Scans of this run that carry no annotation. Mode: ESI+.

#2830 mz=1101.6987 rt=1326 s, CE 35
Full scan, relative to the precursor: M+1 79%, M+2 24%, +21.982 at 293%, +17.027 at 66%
++++ [over 50%]:
665.2165
+++ [20 to 50%]:
647.3083 / 666.2882 / 1043.3942
++ [5 to 20%]:
485.2223 / 486.2439 / 607.3423 / 892.3751 / 1083.5378 / 1084.5936

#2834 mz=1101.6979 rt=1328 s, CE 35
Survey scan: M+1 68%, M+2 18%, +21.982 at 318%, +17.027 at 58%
++++ [over 50%]:
665.2972
+++ [20 to 50%]:
666.2783 / 1043.4602 / 1083.4377
++ [5 to 20%]:
485.2687 / 486.2772 / 607.2443 / 647.2230 / 892.3536 / 1084.6239

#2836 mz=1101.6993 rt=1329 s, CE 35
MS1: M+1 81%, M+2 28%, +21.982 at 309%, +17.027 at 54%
++++ [over 50%]:
665.3067
+++ [20 to 50%]:
666.3071 / 1043.4381 / 1083.5834
++ [5 to 20%]:
485.2449 / 486.2399 / 607.2458 / 647.2240 / 892.5369 / 1084.6858

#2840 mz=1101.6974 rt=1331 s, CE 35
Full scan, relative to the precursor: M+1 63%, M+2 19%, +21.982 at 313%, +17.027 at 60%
++++ [over 50%]:
665.3038
+++ [20 to 50%]:
666.2639 / 1043.3555 / 1083.5487
++ [5 to 20%]:
485.2194 / 607.2333 / 647.1959 / 892.3761 / 1044.3889 / 1084.6178

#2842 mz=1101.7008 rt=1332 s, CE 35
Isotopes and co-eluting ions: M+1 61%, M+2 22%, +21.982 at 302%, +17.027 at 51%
++++ [over 50%]:
665.2413
+++ [20 to 50%]:
647.1862 / 666.3442 / 1043.4108 / 1083.6135
++ [5 to 20%]:
485.2676 / 486.2095 / 607.2589 / 892.3839 / 1084.6229

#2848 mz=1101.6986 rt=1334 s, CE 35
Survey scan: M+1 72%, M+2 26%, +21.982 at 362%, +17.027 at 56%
++++ [over 50%]:
665.2842
+++ [20 to 50%]:
666.2705 / 1043.4023 / 1083.5657
++ [5 to 20%]:
485.2218 / 486.2229 / 647.2646 / 648.3115 / 892.3646 / 1084.5409

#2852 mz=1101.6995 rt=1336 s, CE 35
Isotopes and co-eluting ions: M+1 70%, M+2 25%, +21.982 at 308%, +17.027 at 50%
++++ [over 50%]:
665.2255
+++ [20 to 50%]:
647.2733 / 666.3560 / 1043.3071 / 1083.4041
++ [5 to 20%]:
485.2667 / 486.2720 / 607.3582 / 892.3735 / 1084.5665

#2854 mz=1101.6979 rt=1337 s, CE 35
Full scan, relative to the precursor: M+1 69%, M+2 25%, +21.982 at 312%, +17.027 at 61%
++++ [over 50%]:
665.2815
+++ [20 to 50%]:
666.2308 / 1043.4025 / 1083.5430
++ [5 to 20%]:
485.3223 / 486.3062 / 607.3141 / 647.2510 / 892.2581 / 1084.6930

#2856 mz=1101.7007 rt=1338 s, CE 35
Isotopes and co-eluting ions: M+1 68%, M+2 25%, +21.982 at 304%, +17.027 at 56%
++++ [over 50%]:
665.2466
+++ [20 to 50%]:
647.2401 / 666.2458 / 1043.4276 / 1083.6641
++ [5 to 20%]:
485.2209 / 486.2654 / 607.3722 / 892.4054 / 1084.7411

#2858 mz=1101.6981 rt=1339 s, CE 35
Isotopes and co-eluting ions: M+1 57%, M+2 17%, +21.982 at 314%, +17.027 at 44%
++++ [over 50%]:
665.2472
+++ [20 to 50%]:
647.2935 / 666.2465 / 1043.4336 / 1083.6694
++ [5 to 20%]:
485.2640 / 486.2794 / 607.2549 / 892.3475 / 1084.7526

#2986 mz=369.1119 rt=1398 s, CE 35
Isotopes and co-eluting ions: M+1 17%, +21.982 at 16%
++++ [over 50%]:
207.1059

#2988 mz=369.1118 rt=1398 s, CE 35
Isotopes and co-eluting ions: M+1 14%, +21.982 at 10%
++++ [over 50%]:
207.0847

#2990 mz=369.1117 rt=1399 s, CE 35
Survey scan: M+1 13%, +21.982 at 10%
++++ [over 50%]:
207.0740
+ [up to 5%]:
130.1452

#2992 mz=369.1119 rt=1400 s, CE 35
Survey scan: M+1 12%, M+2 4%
++++ [over 50%]:
207.0861
+ [up to 5%]:
130.1185

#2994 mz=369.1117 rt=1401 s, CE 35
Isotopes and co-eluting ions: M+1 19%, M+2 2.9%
++++ [over 50%]:
207.0785

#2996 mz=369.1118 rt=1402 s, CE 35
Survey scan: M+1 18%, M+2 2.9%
++++ [over 50%]:
207.0476

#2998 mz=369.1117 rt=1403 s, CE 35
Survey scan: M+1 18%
++++ [over 50%]:
207.0675

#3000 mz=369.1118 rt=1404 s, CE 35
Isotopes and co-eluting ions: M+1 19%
++++ [over 50%]:
207.0952
+ [up to 5%]:
130.1249

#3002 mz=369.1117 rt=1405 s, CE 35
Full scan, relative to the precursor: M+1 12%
++++ [over 50%]:
207.0873

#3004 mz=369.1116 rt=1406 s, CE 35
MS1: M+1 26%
++++ [over 50%]:
207.1119

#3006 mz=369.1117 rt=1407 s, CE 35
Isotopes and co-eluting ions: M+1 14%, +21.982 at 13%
++++ [over 50%]:
207.0648

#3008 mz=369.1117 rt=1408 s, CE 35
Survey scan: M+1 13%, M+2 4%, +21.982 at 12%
++++ [over 50%]:
207.0891

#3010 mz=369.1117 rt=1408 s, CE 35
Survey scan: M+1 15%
++++ [over 50%]:
207.0631

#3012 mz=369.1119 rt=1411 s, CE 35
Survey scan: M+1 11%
++++ [over 50%]:
207.0917

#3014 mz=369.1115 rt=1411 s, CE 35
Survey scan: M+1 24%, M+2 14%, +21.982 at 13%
++++ [over 50%]:
207.0875

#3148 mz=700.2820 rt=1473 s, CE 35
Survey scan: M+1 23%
++++ [over 50%]:
235.1233 / 341.0882
++ [5 to 20%]:
205.0587 / 271.1004 / 291.1440 / 323.1393 / 358.1765 / 358.9053 / 519.9636
+ [up to 5%]:
520.7427

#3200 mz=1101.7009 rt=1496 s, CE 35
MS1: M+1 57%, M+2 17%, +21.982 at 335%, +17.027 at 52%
++++ [over 50%]:
665.2491
+++ [20 to 50%]:
647.2663 / 666.3038 / 1043.4196 / 1083.5233
++ [5 to 20%]:
485.3732 / 486.3036 / 607.2533 / 892.3669 / 1084.5261

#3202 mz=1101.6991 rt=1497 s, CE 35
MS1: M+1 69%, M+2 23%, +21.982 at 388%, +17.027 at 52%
++++ [over 50%]:
665.2999
+++ [20 to 50%]:
666.2454 / 1043.4491 / 1083.5591
++ [5 to 20%]:
485.2184 / 486.1942 / 607.3402 / 647.2244 / 892.4014 / 1084.6481

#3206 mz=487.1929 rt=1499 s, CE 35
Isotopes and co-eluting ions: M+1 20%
++++ [over 50%]:
308.0620
+ [up to 5%]:
262.0892 / 309.2063 / 469.6561

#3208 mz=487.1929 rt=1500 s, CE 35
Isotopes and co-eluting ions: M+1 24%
++++ [over 50%]:
308.0508
+ [up to 5%]:
262.0847 / 309.1150 / 469.7715

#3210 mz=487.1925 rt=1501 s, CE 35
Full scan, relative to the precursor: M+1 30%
++++ [over 50%]:
308.0518
++ [5 to 20%]:
309.0838
+ [up to 5%]:
262.0840 / 469.7924

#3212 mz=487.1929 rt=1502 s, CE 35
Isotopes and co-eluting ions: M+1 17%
++++ [over 50%]:
308.0854
++ [5 to 20%]:
309.1530
+ [up to 5%]:
262.0631 / 469.7981

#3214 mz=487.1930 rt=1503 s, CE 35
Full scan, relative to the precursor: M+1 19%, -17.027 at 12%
++++ [over 50%]:
308.0263
++ [5 to 20%]:
309.0238
+ [up to 5%]:
262.1730 / 469.8339

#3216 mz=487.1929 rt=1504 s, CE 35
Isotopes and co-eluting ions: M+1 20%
++++ [over 50%]:
308.0945
++ [5 to 20%]:
309.1712
+ [up to 5%]:
262.0387 / 469.8131

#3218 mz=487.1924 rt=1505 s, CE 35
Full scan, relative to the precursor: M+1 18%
++++ [over 50%]:
308.0796
++ [5 to 20%]:
309.1702
+ [up to 5%]:
262.1296 / 469.7098

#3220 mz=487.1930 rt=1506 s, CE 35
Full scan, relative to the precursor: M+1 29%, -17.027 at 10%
++++ [over 50%]:
308.0443
++ [5 to 20%]:
309.1482
+ [up to 5%]:
262.0983 / 469.8755

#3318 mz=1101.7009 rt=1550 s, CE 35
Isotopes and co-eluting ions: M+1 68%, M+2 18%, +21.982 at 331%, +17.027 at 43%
++++ [over 50%]:
665.3026
+++ [20 to 50%]:
666.3165 / 1043.3579
++ [5 to 20%]:
485.2543 / 486.3051 / 647.2661 / 892.3461 / 1044.4893 / 1083.6448 / 1084.6548

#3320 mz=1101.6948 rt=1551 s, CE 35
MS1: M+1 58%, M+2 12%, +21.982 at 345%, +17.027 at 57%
++++ [over 50%]:
665.2878
+++ [20 to 50%]:
666.3557 / 1043.3765 / 1083.5337
++ [5 to 20%]:
485.2388 / 486.1453 / 607.2898 / 647.1889 / 892.5398 / 1084.6100

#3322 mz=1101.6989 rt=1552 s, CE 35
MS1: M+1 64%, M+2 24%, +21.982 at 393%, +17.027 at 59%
++++ [over 50%]:
665.2369
+++ [20 to 50%]:
647.1996 / 666.2426 / 1043.4532 / 1083.5804
++ [5 to 20%]:
485.1954 / 486.2382 / 607.2821 / 892.4124 / 1084.4382

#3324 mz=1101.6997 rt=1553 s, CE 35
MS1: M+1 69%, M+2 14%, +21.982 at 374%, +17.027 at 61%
++++ [over 50%]:
665.2786
+++ [20 to 50%]:
647.2194 / 666.3174 / 1043.3739 / 1083.6512
++ [5 to 20%]:
339.1102 / 485.2322 / 486.1521 / 607.2378 / 892.2913

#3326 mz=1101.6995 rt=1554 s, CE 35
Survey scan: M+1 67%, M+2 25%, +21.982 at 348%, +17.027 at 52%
++++ [over 50%]:
665.2748
+++ [20 to 50%]:
647.2855 / 666.3533 / 1043.3613 / 1083.5959
++ [5 to 20%]:
485.2280 / 607.1533 / 892.3358 / 1044.5253 / 1084.6708

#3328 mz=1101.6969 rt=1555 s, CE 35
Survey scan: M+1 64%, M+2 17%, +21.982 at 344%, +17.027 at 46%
++++ [over 50%]:
665.2276
+++ [20 to 50%]:
647.2952 / 666.2511 / 1043.4379 / 1083.5380
++ [5 to 20%]:
485.3100 / 607.2767 / 892.3510 / 1044.3889 / 1084.6415

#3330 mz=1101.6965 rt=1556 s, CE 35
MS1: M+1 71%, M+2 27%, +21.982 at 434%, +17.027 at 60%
++++ [over 50%]:
665.2998
+++ [20 to 50%]:
666.3208 / 1043.3817 / 1083.5504
++ [5 to 20%]:
485.2706 / 486.3101 / 607.4023 / 647.2942 / 892.3474 / 1084.5908

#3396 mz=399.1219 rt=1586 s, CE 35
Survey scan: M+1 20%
++++ [over 50%]:
237.0443
++ [5 to 20%]:
160.1066
+ [up to 5%]:
238.1732

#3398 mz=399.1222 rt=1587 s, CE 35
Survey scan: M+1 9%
++++ [over 50%]:
237.0004
++ [5 to 20%]:
160.0949
+ [up to 5%]:
238.0611

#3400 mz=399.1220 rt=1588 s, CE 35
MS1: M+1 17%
++++ [over 50%]:
237.0244
++ [5 to 20%]:
160.1080
+ [up to 5%]:
237.9890

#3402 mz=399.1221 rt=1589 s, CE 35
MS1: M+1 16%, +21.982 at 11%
++++ [over 50%]:
237.0454
++ [5 to 20%]:
160.1728
+ [up to 5%]:
238.0619

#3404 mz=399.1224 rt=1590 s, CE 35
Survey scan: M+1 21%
++++ [over 50%]:
237.0239
++ [5 to 20%]:
160.1304
+ [up to 5%]:
238.0999

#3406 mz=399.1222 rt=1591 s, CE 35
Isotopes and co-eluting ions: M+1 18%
++++ [over 50%]:
237.0567
++ [5 to 20%]:
160.1167
+ [up to 5%]:
238.1534

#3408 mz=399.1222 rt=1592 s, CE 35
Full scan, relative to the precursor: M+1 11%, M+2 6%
++++ [over 50%]:
237.0606
++ [5 to 20%]:
160.0984

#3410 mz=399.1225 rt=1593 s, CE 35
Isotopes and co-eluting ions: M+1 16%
++++ [over 50%]:
237.0457
++ [5 to 20%]:
160.1543

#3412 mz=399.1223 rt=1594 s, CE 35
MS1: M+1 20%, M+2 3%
++++ [over 50%]:
237.0166
++ [5 to 20%]:
160.1460
+ [up to 5%]:
238.0712

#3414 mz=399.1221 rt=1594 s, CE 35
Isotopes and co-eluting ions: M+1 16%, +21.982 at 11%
++++ [over 50%]:
237.0772
++ [5 to 20%]:
160.1027
+ [up to 5%]:
238.1642

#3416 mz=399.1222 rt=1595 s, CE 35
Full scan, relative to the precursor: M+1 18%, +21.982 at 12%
++++ [over 50%]:
237.0119
++ [5 to 20%]:
160.1104
+ [up to 5%]:
238.1005

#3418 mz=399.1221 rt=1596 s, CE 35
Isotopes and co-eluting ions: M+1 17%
++++ [over 50%]:
237.0751
++ [5 to 20%]:
160.1872
+ [up to 5%]:
238.1542

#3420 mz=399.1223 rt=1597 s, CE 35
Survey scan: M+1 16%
++++ [over 50%]:
237.0411
++ [5 to 20%]:
160.1361
+ [up to 5%]:
238.1427

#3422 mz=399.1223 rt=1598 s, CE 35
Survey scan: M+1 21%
++++ [over 50%]:
237.0728
++ [5 to 20%]:
160.0995
+ [up to 5%]:
238.1607 / 380.9289

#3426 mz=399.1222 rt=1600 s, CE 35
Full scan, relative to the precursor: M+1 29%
++++ [over 50%]:
237.0686
++ [5 to 20%]:
160.1031 / 380.8736
+ [up to 5%]:
238.0851

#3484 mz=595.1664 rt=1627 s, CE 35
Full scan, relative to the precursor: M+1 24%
++++ [over 50%]:
433.0064
+++ [20 to 50%]:
287.0845
++ [5 to 20%]:
433.9980
+ [up to 5%]:
288.1656 / 449.0855

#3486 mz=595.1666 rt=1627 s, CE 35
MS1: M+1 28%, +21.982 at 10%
++++ [over 50%]:
432.9653
+++ [20 to 50%]:
287.1196
++ [5 to 20%]:
434.0042

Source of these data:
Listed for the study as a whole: Arabidopsis thaliana, blank sample
Instrument: LTQ-FT (Thermo Fisher Scientific)
This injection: tissue: leaf; genotype: wild-type; organism: Arabidopsis thaliana
Study: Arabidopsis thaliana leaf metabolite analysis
